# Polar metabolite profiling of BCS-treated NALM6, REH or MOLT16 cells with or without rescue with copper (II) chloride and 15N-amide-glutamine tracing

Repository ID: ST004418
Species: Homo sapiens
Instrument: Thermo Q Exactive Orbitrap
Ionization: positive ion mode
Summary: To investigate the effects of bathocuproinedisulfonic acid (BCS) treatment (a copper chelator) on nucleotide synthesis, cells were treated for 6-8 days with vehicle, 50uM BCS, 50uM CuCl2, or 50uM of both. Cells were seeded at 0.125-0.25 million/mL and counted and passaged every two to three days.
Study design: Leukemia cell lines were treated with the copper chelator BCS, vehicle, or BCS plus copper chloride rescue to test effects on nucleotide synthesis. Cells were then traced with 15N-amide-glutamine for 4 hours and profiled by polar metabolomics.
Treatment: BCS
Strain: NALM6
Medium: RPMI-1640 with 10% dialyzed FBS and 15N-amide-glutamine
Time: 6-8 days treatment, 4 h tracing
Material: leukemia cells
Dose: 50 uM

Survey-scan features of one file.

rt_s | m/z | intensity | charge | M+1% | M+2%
704 | 405.074 | 9.6e4 | - | - | -
704 | 333.042 | 9.5e4 | - | - | -
704 | 485.012 | 8.6e4 | - | - | -
704 | 410.091 | 7.5e4 | - | - | -
704 | 327.102 | 6.8e4 | - | - | -
704 | 437.104 | 6.8e4 | - | - | -
706 | 189.051 | 6.1e5 | - | - | -
706 | 207.061 | 4.6e5 | - | - | -
706 | 469.129 | 1.7e5 | - | - | -
706 | 449.033 | 1.1e5 | - | - | -
706 | 274.066 | 8.7e4 | - | - | -
706 | 178.159 | 7.3e4 | - | - | -
706 | 376.097 | 6.9e4 | - | - | -
706 | 427.098 | 6.0e4 | - | - | -
707 | 147.029 | 7.0e5 | - | - | -
707 | 216.050 | 4.8e5 | - | - | -
707 | 260.039 | 4.2e5 | - | - | -
707 | 383.091 | 3.1e5 | 1 | 14 | -
707 | 211.019 | 2.8e5 | - | - | -
707 | 386.080 | 2.2e5 | - | - | -
707 | 336.091 | 2.1e5 | - | - | -
707 | 129.018 | 1.9e5 | - | - | -
707 | 320.107 | 1.8e5 | - | - | -
707 | 740.008 | 1.4e5 | - | - | -
707 | 302.097 | 1.1e5 | - | - | -
707 | 354.101 | 1.0e5 | - | - | -
707 | 467.023 | 9.8e4 | - | - | -
707 | 377.165 | 7.5e4 | - | - | -
707 | 467.113 | 7.4e4 | - | - | -
707 | 454.118 | 6.5e4 | - | - | -
707 | 312.113 | 5.8e4 | - | - | -
709 | 231.061 | 7.4e5 | 1 | 11 | -
709 | 229.045 | 5.4e5 | 1 | 9 | -
709 | 613.155 | 4.2e5 | 1 | 25 | 14
709 | 174.998 | 4.1e5 | - | - | -
709 | 238.038 | 3.4e5 | - | - | -
709 | 162.040 | 2.9e5 | - | - | -
709 | 255.008 | 2.1e5 | - | - | -
709 | 444.078 | 1.9e5 | - | - | -
709 | 445.038 | 1.8e5 | - | - | -
709 | 598.000 | 1.6e5 | - | - | -
709 | 443.094 | 1.5e5 | - | - | -
709 | 487.028 | 1.2e5 | - | - | -
709 | 448.050 | 1.1e5 | - | - | -
709 | 358.981 | 8.2e4 | - | - | -
709 | 183.040 | 7.4e4 | - | - | -
709 | 450.086 | 7.3e4 | - | - | -
709 | 126.019 | 6.8e4 | - | - | -
709 | 449.103 | 6.5e4 | - | - | -
709 | 285.070 | 6.4e4 | - | - | -
709 | 472.129 | 6.4e4 | - | - | -
709 | 406.096 | 6.4e4 | - | - | -
709 | 301.065 | 6.2e4 | - | - | -
709 | 413.083 | 6.1e4 | - | - | -
709 | 414.977 | 5.9e4 | - | - | -
710 | 233.026 | 4.4e5 | - | - | -
710 | 360.052 | 2.4e5 | - | - | -
710 | 336.999 | 2.3e5 | - | - | -
710 | 437.090 | 1.9e5 | - | - | -
710 | 172.024 | 1.7e5 | - | - | -
710 | 193.009 | 1.6e5 | - | - | -
710 | 266.026 | 1.1e5 | - | - | -
710 | 451.049 | 1.0e5 | - | - | -
710 | 462.054 | 8.2e4 | - | - | -
710 | 616.159 | 8.2e4 | - | - | -
710 | 467.008 | 7.9e4 | - | - | -
710 | 286.054 | 7.7e4 | - | - | -
710 | 302.049 | 6.7e4 | - | - | -
712 | 244.044 | 7.3e5 | 1 | 9 | -
712 | 319.076 | 3.8e5 | - | - | -
712 | 319.064 | 2.8e5 | - | - | -
712 | 289.066 | 1.6e5 | - | - | -
712 | 261.071 | 1.5e5 | - | - | -
712 | 220.093 | 1.4e5 | - | - | -
712 | 332.044 | 1.3e5 | - | - | -
712 | 355.097 | 1.1e5 | - | - | -
712 | 226.034 | 1.0e5 | - | - | -
712 | 371.073 | 8.7e4 | - | - | -
712 | 473.031 | 5.8e4 | - | - | -
713 | 619.163 | 7.1e5 | 1 | 25 | 12
713 | 443.050 | 4.1e5 | 1 | 21 | -
713 | 348.054 | 3.6e5 | - | - | -
713 | 338.070 | 3.3e5 | - | - | -
713 | 465.032 | 2.7e5 | 1 | 24 | -
713 | 354.047 | 2.6e5 | - | - | -
713 | 165.051 | 1.6e5 | - | - | -
713 | 323.044 | 1.4e5 | - | - | -
713 | 274.040 | 9.3e4 | - | - | -
713 | 395.091 | 8.5e4 | - | - | -
713 | 326.070 | 7.2e4 | - | - | -
713 | 398.091 | 6.7e4 | - | - | -
715 | 144.066 | 4.3e5 | - | - | -
715 | 352.086 | 3.8e5 | 1 | 12 | -
715 | 404.021 | 1.3e5 | - | - | -
715 | 259.092 | 8.0e4 | - | - | -
715 | 697.048 | 7.7e4 | - | - | -
715 | 460.078 | 6.7e4 | - | - | -
715 | 641.146 | 6.5e4 | - | - | -
715 | 217.045 | 6.1e4 | - | - | -
716 | 126.055 | 4.7e5 | - | - | -
716 | 203.150 | 2.0e5 | - | - | -
716 | 82.014 | 1.6e5 | - | - | -
716 | 269.037 | 1.6e5 | - | - | -
716 | 200.041 | 1.1e5 | - | - | -
716 | 315.066 | 9.2e4 | - | - | -
716 | 194.030 | 8.8e4 | - | - | -
716 | 172.061 | 8.6e4 | - | - | -
716 | 141.051 | 7.4e4 | - | - | -
716 | 324.997 | 6.7e4 | - | - | -
716 | 360.032 | 6.5e4 | - | - | -
716 | 157.989 | 6.4e4 | - | - | -
716 | 124.024 | 5.8e4 | - | - | -
716 | 230.065 | 5.8e4 | - | - | -
716 | 139.988 | 5.8e4 | - | - | -
718 | 195.025 | 8.2e5 | 1 | 8 | 14
718 | 388.047 | 8.2e5 | 1 | 15 | -
718 | 164.067 | 7.7e5 | 1 | 13 | 16
718 | 454.096 | 5.3e5 | 1 | 15 | 21
718 | 344.057 | 2.2e5 | - | - | -
718 | 236.051 | 2.0e5 | - | - | -
718 | 164.103 | 1.7e5 | - | - | -
718 | 590.089 | 1.7e5 | - | - | -
718 | 156.991 | 1.6e5 | - | - | -
718 | 213.036 | 1.2e5 | - | - | -
718 | 746.096 | 1.2e5 | - | - | -
718 | 476.078 | 9.4e4 | - | - | -
718 | 228.975 | 9.3e4 | - | - | -
718 | 344.990 | 9.2e4 | - | - | -
718 | 211.003 | 6.3e4 | - | - | -
718 | 270.001 | 6.3e4 | - | - | -
718 | 345.041 | 6.3e4 | - | - | -
719 | 248.076 | 2.3e5 | - | - | -
719 | 490.083 | 7.8e4 | - | - | -
724 | 263.086 | 4.9e5 | 1 | 10 | -
724 | 675.163 | 4.7e5 | 1 | 28 | 11
724 | 245.076 | 2.6e5 | - | - | -
724 | 115.039 | 6.5e4 | - | - | -
725 | 249.071 | 3.4e5 | - | - | -
725 | 428.082 | 2.4e5 | - | - | -
725 | 259.020 | 1.1e5 | - | - | -
725 | 134.967 | 5.8e4 | - | - | -
727 | 410.072 | 1.2e5 | - | - | -
727 | 427.086 | 7.2e4 | - | - | -
728 | 284.059 | 9.6e4 | - | - | -
728 | 475.082 | 9.1e4 | - | - | -
730 | 142.939 | 2.2e5 | - | - | -
730 | 164.921 | 8.3e4 | - | - | -
730 | 518.173 | 6.0e4 | - | - | -
731 | 262.887 | 7.0e4 | - | - | -
731 | 201.040 | 5.9e4 | - | - | -
733 | 447.021 | 1.0e5 | - | - | -
733 | 613.122 | 7.6e4 | - | - | -
734 | 484.975 | 4.8e5 | - | - | -
734 | 444.030 | 4.7e5 | - | - | -
734 | 487.085 | 2.5e5 | - | - | -
734 | 389.031 | 1.5e5 | - | - | -
734 | 466.012 | 7.6e4 | - | - | -
734 | 152.057 | 7.0e4 | - | - | -
734 | 505.094 | 6.1e4 | - | - | -
736 | 320.060 | 7.0e5 | 1 | 10 | -
736 | 485.972 | 4.9e5 | 1 | 13 | -
736 | 384.076 | 4.2e5 | 1 | 14 | -
736 | 502.999 | 3.3e5 | 1 | 16 | -
736 | 176.995 | 3.2e5 | - | - | -
736 | 502.002 | 3.1e5 | - | - | -
736 | 507.940 | 2.8e5 | 1 | 39 | 15
736 | 337.075 | 2.3e5 | - | - | -
736 | 547.973 | 2.2e5 | - | - | -
736 | 523.972 | 9.7e4 | - | - | -
736 | 524.971 | 9.3e4 | - | - | -
736 | 445.026 | 9.0e4 | - | - | -
736 | 97.028 | 7.8e4 | - | - | -
736 | 497.957 | 7.7e4 | - | - | -
736 | 482.933 | 7.5e4 | - | - | -
736 | 333.092 | 6.0e4 | - | - | -
737 | 310.007 | 5.3e5 | - | - | -
737 | 292.981 | 3.6e5 | - | - | -
737 | 548.971 | 2.5e5 | 1 | 39 | -
737 | 314.963 | 2.3e5 | - | - | -
737 | 401.102 | 1.1e5 | - | - | -
737 | 475.987 | 7.8e4 | - | - | -
737 | 308.079 | 6.9e4 | - | - | -
739 | 506.943 | 2.8e5 | - | - | -
739 | 215.016 | 2.2e5 | - | - | -
739 | 256.030 | 7.5e4 | - | - | -
739 | 305.060 | 6.6e4 | - | - | -
740 | 245.040 | 1.8e5 | - | - | -
740 | 406.058 | 1.6e5 | - | - | -
740 | 297.055 | 1.0e5 | - | - | -
740 | 724.960 | 8.1e4 | - | - | -
740 | 207.005 | 7.2e4 | - | - | -
740 | 301.065 | 6.4e4 | - | - | -
742 | 362.984 | 8.5e5 | 1 | 7 | -
742 | 440.961 | 1.8e5 | - | - | -
742 | 680.994 | 1.5e5 | - | - | -
742 | 356.081 | 1.1e5 | - | - | -
742 | 127.039 | 1.1e5 | - | - | -
742 | 382.958 | 9.0e4 | - | - | -
742 | 303.045 | 6.6e4 | - | - | -
742 | 468.055 | 6.2e4 | - | - | -
